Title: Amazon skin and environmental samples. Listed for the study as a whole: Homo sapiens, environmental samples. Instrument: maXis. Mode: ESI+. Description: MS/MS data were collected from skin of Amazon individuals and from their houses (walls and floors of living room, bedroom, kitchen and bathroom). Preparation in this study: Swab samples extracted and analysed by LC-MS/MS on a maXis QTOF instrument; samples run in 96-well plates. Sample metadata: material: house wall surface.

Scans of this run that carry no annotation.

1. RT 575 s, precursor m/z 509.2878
142.9401	0.90
265.1418	0.44
273.1824	0.83
287.1949	0.56
301.2111	0.93
353.1439	0.33
367.1566	1.00
368.1628	0.58
381.1833	0.43
509.2909	0.41

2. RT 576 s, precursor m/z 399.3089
199.0812	0.02
254.0991	0.02
299.1631	0.04
301.1445	0.02
329.0115	0.02
382.1191	0.02
383.3520	0.03
397.2947	0.02
397.3361	0.02
399.3084	1.00

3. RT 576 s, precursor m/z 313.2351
149.0201	0.03
150.0996	0.03
159.0058	0.04
200.0328	0.03
235.0983	0.03
255.1352	0.03
257.1523	0.03
277.1187	0.03
311.2528	0.03
313.2354	1.00

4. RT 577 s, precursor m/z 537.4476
175.1120	0.06
283.1827	0.08
307.1563	0.08
309.1713	0.07
311.2201	0.31
363.7899	0.06
535.3168	0.09
535.3804	0.06
535.4172	0.11
537.4474	1.00

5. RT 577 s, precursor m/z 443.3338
125.1320	0.05
191.0679	0.06
266.0880	0.04
315.2539	0.06
345.1429	0.05
400.2480	0.04
425.3358	0.04
441.1920	0.06
441.3564	0.06
443.3344	1.00

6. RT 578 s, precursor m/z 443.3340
130.0858	0.05
161.1336	0.10
226.9551	0.05
232.2143	0.05
241.0087	0.05
275.1332	0.07
441.2233	0.07
441.3202	0.10
441.3525	0.05
443.3355	1.00

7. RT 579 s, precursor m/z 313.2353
99.0775	0.02
172.0970	0.02
187.1203	0.02
212.1232	0.02
216.1201	0.02
249.1123	0.02
257.1076	0.02
295.2330	0.02
311.1682	0.02
313.2354	1.00

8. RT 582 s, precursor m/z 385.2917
125.0919	0.05
152.0470	0.05
154.0983	0.04
251.1246	0.04
278.2483	0.04
317.1805	0.05
383.1948	0.05
383.2794	0.06
383.3089	0.13
385.2922	1.00

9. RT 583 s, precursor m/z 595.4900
133.0869	0.05
136.1222	0.04
185.1595	0.04
277.1817	0.04
335.1777	0.04
349.6934	0.04
502.3503	0.04
592.4611	0.07
593.4746	0.11
595.4909	1.00

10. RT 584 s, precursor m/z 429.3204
89.0624	0.16
141.1098	0.12
226.9478	0.17
254.1011	0.11
313.2452	0.11
383.1031	0.11
393.2671	0.13
427.3052	0.15
427.3547	0.19
429.3201	1.00

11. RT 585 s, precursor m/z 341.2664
217.0800	0.09
291.2061	0.06
295.1034	0.08
296.2075	0.07
300.2138	0.10
320.0122	0.07
339.1199	0.10
339.1723	0.07
339.2502	0.17
341.2678	1.00

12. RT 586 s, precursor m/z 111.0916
94.0630	0.06
111.0914	1.00

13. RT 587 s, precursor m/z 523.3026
142.9386	0.21
270.3167	0.08
298.3471	0.15
301.2106	1.00
302.2160	0.15
367.1671	0.06
381.1684	0.61
382.1690	0.23
383.1720	0.16
399.1667	0.09

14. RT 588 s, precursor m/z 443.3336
200.1564	0.04
226.9520	0.04
251.1591	0.04
255.1064	0.04
268.1640	0.05
307.1545	0.04
391.2271	0.05
441.3479	0.07
441.3922	0.04
443.3338	1.00

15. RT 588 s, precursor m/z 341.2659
80.9484	0.09
126.0609	0.08
145.0953	0.08
287.2737	0.09
298.1744	0.08
309.2047	0.09
323.1598	0.14
339.2461	0.14
339.3441	0.10
341.2652	1.00

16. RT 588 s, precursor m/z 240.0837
87.0439	0.08
99.0478	0.35
106.0753	0.28
156.1136	0.23
158.0870	0.16
172.0951	0.68
173.0951	0.25
180.0579	0.31
185.0890	0.22
240.0870	1.00

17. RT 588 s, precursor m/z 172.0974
87.0440	0.47
87.9718	0.21
88.0464	0.23
113.0939	0.24
144.0793	0.25
172.1006	1.00

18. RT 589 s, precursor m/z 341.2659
125.0564	0.06
145.0667	0.07
150.0728	0.06
166.1229	0.06
210.9610	0.06
240.2379	0.06
295.1967	0.06
301.1411	0.07
339.1802	0.09
341.2674	1.00

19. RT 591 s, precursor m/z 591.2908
142.9411	0.22
164.9222	1.00
283.2613	0.30
301.2123	0.96
302.2121	0.45
347.2217	0.23
381.1711	0.38
449.1557	0.45
588.9088	0.16
589.4355	0.67

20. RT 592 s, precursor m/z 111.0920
100.0118	0.08
111.0919	1.00

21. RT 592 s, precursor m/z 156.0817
96.0770	0.01
137.1027	0.10
140.0349	0.11
156.0811	1.00

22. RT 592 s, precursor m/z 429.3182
108.0873	0.15
144.1153	0.15
158.9657	0.14
226.9539	0.17
301.2136	0.14
307.2226	0.17
382.9007	0.16
422.8018	0.22
427.3034	0.27
429.3172	1.00

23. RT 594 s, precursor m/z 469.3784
117.0671	0.21
143.1552	0.20
240.0841	0.31
278.0564	0.20
287.1784	0.54
467.2279	0.24
467.3199	0.40
467.4051	1.00
467.5392	0.63
469.3787	0.65

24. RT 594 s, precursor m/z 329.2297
96.0693	0.21
186.1131	0.12
261.1402	0.13
275.2128	0.13
277.1819	0.13
287.1328	0.16
289.1744	0.12
313.1646	0.12
326.3849	0.14
329.2299	1.00

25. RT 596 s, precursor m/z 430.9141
90.9754	0.18
158.9632	0.58
202.1077	0.20
226.9521	1.00
227.9507	0.20
228.9693	0.18
244.0988	0.18
429.2457	0.38
429.2810	0.29
429.3173	0.96

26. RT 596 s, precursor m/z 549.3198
142.9401	0.42
152.1157	0.27
255.2335	0.43
268.1285	0.23
270.2322	0.27
283.2614	0.30
298.3485	0.27
327.2245	1.00
328.2318	0.30
407.1855	0.37

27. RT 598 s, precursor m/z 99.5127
74.9355	0.06
77.9994	0.07
78.9986	0.12
83.9922	0.05
87.0045	0.21
88.0035	0.59
89.0028	0.10
96.0114	0.13
97.0093	1.00
98.0070	0.26

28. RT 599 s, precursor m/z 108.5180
77.9960	0.09
86.9567	0.06
87.0039	0.23
89.0060	0.06
92.9787	0.08
95.0101	0.04
96.0129	0.07
97.8859	0.06
98.0132	1.00
102.9799	0.06

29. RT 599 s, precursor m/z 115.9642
74.9373	0.12
97.9986	0.17
98.0729	0.13
98.9653	0.13
99.0459	0.10
108.0713	0.15
110.9604	0.10
113.9648	0.11
115.9643	1.00

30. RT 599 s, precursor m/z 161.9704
84.9593	0.42
99.9677	0.38
115.9653	0.31
117.9790	0.54
125.9866	0.34
127.9732	0.32
139.9673	0.38
143.9610	0.40
144.0006	0.31
161.9690	1.00

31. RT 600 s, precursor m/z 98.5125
77.9983	0.28
79.0020	0.07
79.0177	0.10
87.0041	1.00
88.0038	0.35
88.0260	0.17
89.0038	0.08
90.0086	0.16
96.0100	0.47
97.0108	0.26

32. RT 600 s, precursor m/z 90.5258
77.9984	0.10
78.8781	0.16
79.0193	0.94
82.9297	0.08
87.0031	0.34
87.9663	0.15
88.0046	0.51
88.0246	1.00
88.0501	0.09
89.0023	0.13

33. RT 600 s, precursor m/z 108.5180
77.9995	0.27
86.0064	0.24
87.0044	0.95
89.0070	0.25
90.9493	0.42
95.0082	0.29
95.0314	0.27
96.0087	0.45
97.9331	0.24
98.0135	1.00

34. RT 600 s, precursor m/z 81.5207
79.0174	1.00
